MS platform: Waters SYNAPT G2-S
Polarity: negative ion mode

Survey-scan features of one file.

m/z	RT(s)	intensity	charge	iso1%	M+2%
340.188	173	6.9e3	-	-	-
401.183	174	3.1e4	1	17	-
297.098	174	1.5e4	-	-	-
1100.527	174	1.2e4	1	56	-
184.098	175	9.3e5	1	7	-
242.140	175	2.5e5	1	10	1
303.182	175	5.5e4	1	14	-
172.098	175	4.5e4	1	8	-
403.198	175	2.9e4	1	18	3
171.103	175	2.7e4	-	-	-
140.108	175	1.5e4	-	-	-
430.209	176	2.9e4	-	-	-
335.172	176	9.0e3	1	16	-
194.082	176	6.3e3	-	-	-
445.079	178	2.1e5	1	17	3
269.046	178	9.3e4	1	12	-
891.166	178	7.2e4	-	-	-
175.025	178	1.3e4	1	6	-
165.056	179	4.0e4	1	9	-
147.045	179	1.9e4	-	-	-
240.124	179	1.5e4	1	10	-
361.151	180	1.1e5	1	14	2
228.124	180	2.0e4	1	13	-
416.194	180	1.2e4	-	-	-
256.119	180	9.0e3	-	-	-
364.181	180	8.4e3	1	21	7
217.108	181	4.1e5	1	8	1
345.156	181	1.8e4	1	18	-
155.108	181	7.8e3	1	10	-
239.090	182	1.1e4	1	10	-
371.133	184	1.8e4	1	16	-
595.169	184	1.2e4	1	26	-
349.151	185	8.1e5	1	12	2
797.253	185	3.1e4	1	37	-
228.124	185	2.0e4	1	11	-
219.124	185	2.0e4	1	10	-
320.118	185	1.7e4	1	16	6
287.150	185	6.6e3	1	13	-
403.162	185	6.6e3	1	28	-
447.095	186	2.5e5	1	17	3
172.098	186	2.3e5	1	7	-
271.061	186	6.1e4	1	12	2
175.025	186	1.1e4	1	7	-
367.185	186	6.5e3	-	-	-
128.108	186	6.3e3	-	-	-
814.434	187	2.0e4	1	41	-
222.077	187	9.2e3	1	13	-
242.140	189	3.6e4	1	12	-
201.113	190	1.1e4	1	10	-
218.997	190	7.4e3	1	10	6
278.107	191	1.5e4	1	12	5
591.174	191	7.9e3	-	-	-
175.097	192	1.1e4	-	-	-
361.151	193	1.7e5	1	14	2
347.135	193	4.1e4	1	14	-
244.119	193	1.0e4	-	-	-
383.133	193	7.0e3	1	19	-
175.025	193	6.7e3	-	-	-
204.066	194	6.8e4	1	9	-
242.140	194	2.6e4	1	13	-
281.114	195	1.2e5	1	10	2
237.125	195	1.1e4	-	-	-
240.124	195	6.7e3	1	18	-
347.171	195	6.3e3	1	18	-
383.172	196	3.7e4	1	19	-
477.178	196	2.2e4	1	24	-
359.171	196	7.0e3	-	-	-
445.078	197	1.6e4	1	24	-
303.108	197	1.2e4	-	-	-
385.187	197	1.2e4	-	-	-
345.120	197	1.1e4	-	-	-
258.135	198	8.1e3	1	18	-
265.119	201	3.9e4	-	-	-
861.413	202	1.1e4	1	42	-
477.177	203	1.4e5	1	20	3
361.151	203	2.3e4	1	17	-
121.029	203	1.7e4	1	10	-
206.082	204	3.8e5	1	9	1
435.154	204	1.2e4	-	-	-
162.092	204	1.2e4	-	-	-
295.082	204	9.1e3	-	-	-
187.007	204	7.3e3	1	10	4
385.187	205	1.2e5	1	16	-
399.167	205	7.5e3	1	19	-
405.214	207	3.6e4	1	17	-
325.141	209	5.4e4	1	13	2
377.146	209	9.8e3	1	16	-
266.140	209	9.3e3	-	-	-
387.203	211	4.6e5	1	15	2
775.414	211	4.2e4	1	34	-
449.110	211	2.2e4	1	21	4
273.077	211	1.2e4	1	15	-
797.396	211	7.5e3	1	37	-
606.261	211	6.7e3	1	34	9
201.113	212	1.0e4	1	11	-
363.167	212	8.2e3	1	18	5
141.092	212	8.0e3	-	-	-
445.078	213	8.0e3	-	-	-
277.129	214	1.6e4	1	13	3
447.094	215	7.5e4	1	19	-
